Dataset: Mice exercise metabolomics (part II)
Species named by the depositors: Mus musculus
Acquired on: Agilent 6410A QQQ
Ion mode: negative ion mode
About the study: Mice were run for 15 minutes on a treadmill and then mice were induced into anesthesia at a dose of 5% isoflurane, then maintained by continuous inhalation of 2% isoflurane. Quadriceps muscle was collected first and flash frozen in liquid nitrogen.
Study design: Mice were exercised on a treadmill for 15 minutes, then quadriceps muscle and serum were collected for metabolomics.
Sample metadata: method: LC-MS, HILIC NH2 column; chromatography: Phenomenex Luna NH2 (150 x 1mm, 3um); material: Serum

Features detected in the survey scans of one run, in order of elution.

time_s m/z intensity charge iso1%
7 136.892 9.5e2 - -
10 248.044 1.8e3 - -
14 336.898 7.7e2 - -
16 180.993 1.2e3 - -
16 331.106 9.2e2 - -
17 288.910 1.1e3 - -
17 271.155 9.7e2 - -
17 316.062 8.8e2 - -
17 281.248 7.1e2 - -
18 345.092 1.2e3 - -
20 194.989 7.7e2 - -
21 241.219 8.7e2 - -
22 209.069 9.1e2 - -
24 161.843 7.9e2 - -
25 288.913 1.0e3 - -
25 234.005 8.0e2 - -
26 417.070 1.2e3 1 36
26 271.159 1.1e3 - -
28 129.091 1.0e3 - -
28 177.041 1.0e3 - -
29 331.101 7.0e2 - -
30 332.916 1.0e3 - -
31 115.079 1.2e3 - -
33 286.101 6.5e2 - -
36 314.905 1.0e3 - -
36 430.972 6.6e2 - -
37 256.238 1.4e3 - -
38 193.056 2.0e3 - -
38 444.973 7.1e2 - -
39 316.064 9.1e2 - -
40 276.050 8.2e2 - -
40 225.081 7.9e2 - -
41 129.092 1.0e3 - -
43 967.996 7.8e2 - -
44 235.184 1.1e3 - -
46 193.053 1.9e3 - -
46 154.948 1.8e3 - -
46 194.909 1.1e3 - -
46 332.917 9.7e2 - -
46 329.093 8.6e2 - -
46 234.004 6.9e2 - -
47 209.068 8.5e2 - -
47 331.098 7.0e2 - -
48 345.088 1.2e3 - -
48 330.975 9.6e2 - -
50 177.040 1.1e3 - -
50 394.977 7.3e2 - -
52 235.182 1.2e3 - -
52 211.068 8.0e2 - -
52 241.217 7.8e2 - -
52 344.983 6.5e2 - -
53 325.027 9.0e2 - -
54 365.033 9.6e2 - -
54 176.983 6.8e2 - -
55 130.993 1.7e3 - -
55 280.984 9.9e2 - -
55 314.906 9.4e2 - -
55 136.937 7.9e2 - -
55 430.977 6.9e2 - -
55 968.000 6.7e2 - -
56 417.073 1.3e3 - -
56 331.101 8.2e2 - -
56 195.035 7.3e2 - -
56 288.067 7.0e2 - -
59 325.022 1.0e3 - -
60 199.806 1.3e3 - -
61 276.055 7.5e2 - -
61 281.250 6.8e2 - -
62 318.065 6.6e2 - -
63 234.923 8.1e2 - -
63 136.933 7.5e2 - -
63 233.922 6.7e2 - -
64 330.081 9.7e2 - -
64 257.927 8.2e2 - -
64 705.990 7.2e2 - -
65 135.969 6.5e2 - -
66 444.979 8.5e2 - -
68 159.844 6.7e2 - -
69 314.904 1.0e3 - -
69 271.086 8.6e2 - -
70 208.071 1.6e3 - -
70 325.021 9.9e2 - -
71 143.108 2.0e3 - -
71 365.029 9.3e2 - -
71 262.063 8.3e2 - -
71 494.973 8.1e2 - -
71 444.974 8.0e2 - -
72 288.909 1.1e3 - -
74 334.148 6.8e2 - -
75 330.974 1.1e3 - -
75 316.064 9.2e2 - -
75 211.065 8.2e2 - -
76 329.094 8.8e2 - -
76 162.838 8.6e2 - -
78 230.986 1.2e3 - -
78 135.972 7.5e2 - -
79 129.095 8.2e2 - -
79 288.069 8.0e2 - -
79 225.080 7.0e2 - -
79 198.956 6.5e2 - -
80 209.068 1.0e3 - -
80 276.051 8.1e2 - -
80 257.925 7.5e2 - -
81 280.985 1.0e3 - -
81 177.043 9.9e2 - -
81 194.986 7.6e2 - -
81 162.838 7.5e2 - -
82 136.892 1.1e3 - -
82 544.968 7.5e2 - -
83 365.033 9.4e2 - -
83 435.083 7.7e2 - -
84 143.109 2.0e3 - -
84 345.090 1.4e3 - -
84 284.269 8.0e2 - -
85 209.071 9.0e2 - -
85 494.966 8.5e2 - -
85 334.153 7.6e2 - -
87 256.237 1.6e3 - -
87 276.055 1.1e3 - -
87 230.988 1.0e3 - -
87 288.912 9.3e2 - -
88 180.991 1.5e3 - -
88 331.104 8.7e2 - -
88 232.999 7.4e2 - -
90 235.180 9.5e2 - -
90 325.022 8.4e2 - -
90 388.818 6.9e2 - -
90 334.149 6.7e2 - -
91 225.085 8.0e2 - -
92 199.179 7.7e2 - -
93 119.031 1.1e3 - -
94 1020.220 1.0e3 1 50
95 946.198 1.4e3 1 56
96 1089.243 1.9e3 1 98
96 649.122 6.7e2 - -
97 647.129 1.8e3 - -
97 91.023 1.4e3 - -
97 315.080 1.3e3 - -
97 437.283 1.2e3 - -
97 1163.259 9.7e2 1 102
97 371.066 9.1e2 - -
97 573.107 8.7e2 - -
97 265.151 6.8e2 - -
98 645.130 1.8e3 - -
98 314.080 1.8e3 - -
98 646.132 1.2e3 - -
98 1165.254 1.2e3 1 74
98 594.970 7.2e2 - -
99 149.011 1.5e3 - -
99 241.059 8.9e2 - -
99 199.172 8.5e2 - -
99 286.104 7.5e2 - -
100 263.054 1.3e3 - -
100 227.200 1.3e3 - -
101 284.268 9.1e2 - -
101 129.092 8.9e2 - -
101 121.030 8.6e2 - -
101 330.975 7.4e2 - -
101 211.064 7.3e2 - -
101 241.221 6.8e2 - -
101 271.159 6.7e2 - -
102 115.077 1.5e3 - -
102 235.183 1.1e3 - -
102 280.982 9.4e2 - -
102 855.980 8.2e2 - -
102 389.290 6.6e2 - -
102 365.034 6.5e2 - -
105 502.251 1.8e3 - -
105 661.372 1.4e3 - -
105 250.040 1.3e3 - -
105 317.095 1.3e3 - -
105 543.278 1.1e3 - -
105 677.355 9.1e2 - -
105 374.147 8.7e2 - -
105 432.170 8.5e2 - -
105 809.442 8.4e2 - -
105 416.151 8.4e2 - -
105 679.359 7.8e2 - -
105 360.141 7.4e2 - -
105 446.231 7.1e2 - -
105 618.332 6.8e2 - -
106 431.175 1.4e3 - -
106 635.359 1.2e3 - -
106 472.248 1.2e3 - -
106 208.074 1.1e3 - -
106 177.041 1.0e3 - -
106 415.180 9.7e2 - -
106 232.997 9.2e2 - -
106 433.175 7.9e2 - -
106 544.281 6.7e2 - -
107 316.066 2.2e3 - -
107 288.070 2.0e3 - -
107 327.024 1.9e3 - -
107 390.135 1.3e3 - -
107 130.995 1.3e3 - -
107 663.352 1.2e3 - -
107 332.103 1.2e3 - -
107 422.115 1.1e3 - -
107 209.071 1.1e3 - -
107 180.992 9.5e2 - -
107 372.136 8.6e2 - -
107 291.105 8.3e2 - -
107 356.999 8.1e2 - -
108 317.098 2.1e3 - -
108 389.123 1.8e3 - -
108 132.873 1.7e3 - -
108 333.109 1.4e3 - -
108 304.068 1.3e3 - -
108 346.093 1.1e3 - -
108 424.101 8.4e2 - -
108 247.184 7.6e2 - -
108 174.830 6.8e2 - -
108 691.349 6.5e2 1 68
109 330.083 2.0e3 - -
109 470.257 1.7e3 - -
109 334.147 1.4e3 - -
109 423.099 1.3e3 - -
109 486.253 1.2e3 - -
109 271.088 1.1e3 - -
109 230.989 1.0e3 - -
109 460.234 8.2e2 - -
109 174.062 8.1e2 - -
109 169.835 7.3e2 - -
109 367.071 7.1e2 - -
109 377.095 6.5e2 - -
110 329.096 1.7e3 - -
110 172.833 1.6e3 - -
110 168.838 1.3e3 - -
110 503.279 1.3e3 - -
110 501.266 1.2e3 - -
110 250.981 1.1e3 - -
110 290.071 9.4e2 - -
110 458.221 9.0e2 - -
110 461.270 8.7e2 - -
110 433.296 8.2e2 - -
110 289.099 7.2e2 - -
110 161.846 6.9e2 - -
110 391.126 6.6e2 - -
111 170.835 1.8e3 - -
111 172.836 1.7e3 - -
111 234.926 1.6e3 - -
111 233.927 1.4e3 - -
111 277.056 9.1e2 - -
111 505.272 7.1e2 - -
112 489.279 1.4e3 - -
112 116.968 9.7e2 - -
112 471.259 8.1e2 - -
112 519.272 7.3e2 - -
112 268.903 7.1e2 - -
113 209.935 1.5e3 - -
113 164.837 1.2e3 - -
113 195.036 1.2e3 - -
113 794.949 8.7e2 - -
113 250.985 8.2e2 - -
113 744.952 8.2e2 - -
113 844.945 8.0e2 - -
113 135.896 7.9e2 - -
114 645.131 1.8e3 1 49
114 947.198 1.1e3 1 51
114 164.839 1.0e3 - -
114 153.870 8.8e2 - -
114 280.987 8.2e2 - -
114 201.806 8.0e2 - -
114 581.368 6.5e2 - -
115 513.295 1.1e3 - -
115 136.937 1.0e3 - -
115 287.912 9.1e2 - -
116 258.922 2.1e3 - -
116 234.923 1.3e3 - -
116 663.342 9.8e2 - -
116 161.842 7.2e2 - -
117 487.285 2.0e3 - -
117 154.949 2.0e3 - -
117 488.278 8.1e2 - -
117 280.983 7.5e2 - -
118 647.128 1.5e3 1 53
118 599.526 1.0e3 1 52
118 167.040 8.1e2 - -
118 250.980 8.1e2 - -
118 444.239 7.6e2 - -
118 336.897 6.5e2 - -
118 720.150 2.1e3 - -
118 627.559 9.1e2 - -
118 246.942 8.4e2 - -
120 222.951 1.9e3 - -
120 224.948 8.4e2 - -
120 433.293 7.9e2 - -
120 186.973 7.8e2 - -
120 345.096 7.0e2 - -
120 241.058 2.0e3 - -
122 224.029 1.9e3 - -
122 91.024 1.5e3 - -
122 166.044 1.5e3 - -
122 798.162 1.2e3 - -
122 421.157 1.0e3 - -
122 371.067 1.0e3 - -
122 389.292 7.4e2 - -
122 571.112 7.0e2 - -
122 149.012 2.1e3 - -
122 411.244 1.4e3 - -
122 723.144 1.1e3 1 53
122 413.239 1.0e3 - -
123 284.269 1.5e3 - -
124 123.012 6.8e2 - -
125 661.537 1.1e3 - -
125 176.045 8.6e2 - -
125 164.835 7.9e2 - -
126 325.016 8.5e2 - -
128 417.076 9.2e2 - -
128 241.217 6.7e2 - -
129 201.803 6.8e2 - -
130 116.964 7.4e2 - -
131 983.003 1.5e3 - -
132 314.078 9.4e2 - -
133 417.070 1.1e3 - -
135 285.102 8.9e2 - -
136 284.265 1.1e3 - -
137 1031.975 6.7e2 - -
138 276.931 7.8e2 - -
139 227.202 8.8e2 - -
141 285.105 7.1e2 - -
142 270.797 1.5e3 - -
142 129.091 1.3e3 - -
142 260.919 8.5e2 - -
142 150.887 8.4e2 - -
143 282.776 6.8e2 - -
144 354.855 7.7e2 - -
145 259.922 1.0e3 - -
145 345.092 6.6e2 - -
145 212.969 6.5e2 - -
146 266.803 1.4e3 - -
146 94.925 1.4e3 - -
146 331.918 9.3e2 - -
146 424.788 8.1e2 - -
146 705.993 8.0e2 - -
146 329.092 7.7e2 - -
146 314.902 7.6e2 - -
147 92.928 1.6e3 - -
147 795.167 7.9e2 - -
147 284.774 7.6e2 - -
148 388.823 1.2e3 - -
148 1031.982 9.6e2 - -
148 272.937 8.8e2 - -
148 329.920 8.6e2 - -
148 344.935 8.1e2 - -
148 392.824 7.7e2 - -
148 422.790 7.0e2 - -
148 138.018 6.8e2 - -
148 857.979 6.6e2 - -
149 144.066 1.2e3 - -
149 1033.988 9.0e2 - -
149 352.856 7.6e2 - -
149 272.793 6.8e2 - -
150 198.954 1.6e3 - -
150 390.826 1.3e3 - -
150 152.883 1.1e3 - -
151 116.928 1.7e3 - -
151 855.979 1.2e3 - -
151 386.824 1.1e3 - -
151 124.007 8.2e2 - -
151 437.271 7.1e2 - -
151 727.995 6.8e2 - -
152 273.154 2.0e3 - -
152 236.179 1.9e3 - -
152 272.150 1.8e3 - -
153 455.183 1.1e3 - -
153 483.169 7.0e2 - -
154 417.073 1.4e3 - -
154 135.895 1.3e3 - -
155 284.269 7.9e2 - -
156 694.959 1.2e3 - -
156 774.545 1.2e3 1 46
156 241.215 8.3e2 - -
157 762.508 1.5e3 - -
157 159.845 9.1e2 - -
157 594.960 8.4e2 - -
157 132.899 7.0e2 - -
157 170.834 6.9e2 - -
158 194.906 2.1e3 - -
158 161.843 9.7e2 - -
158 766.538 9.0e2 - -
159 644.959 1.7e3 - -
161 380.976 7.4e2 - -
162 260.922 8.7e2 - -
163 232.925 1.2e3 - -
163 209.069 7.1e2 - -
163 313.908 7.1e2 - -
164 332.916 1.9e3 - -
164 305.083 1.0e3 - -
165 276.934 1.1e3 - -
165 329.924 1.0e3 - -
165 430.973 7.4e2 - -
166 162.840 1.1e3 - -
166 284.266 7.4e2 - -
167 135.972 9.1e2 - -
167 313.911 6.6e2 - -
168 544.965 1.0e3 - -
169 199.171 1.1e3 - -
170 257.925 1.4e3 - -
170 230.987 1.2e3 - -
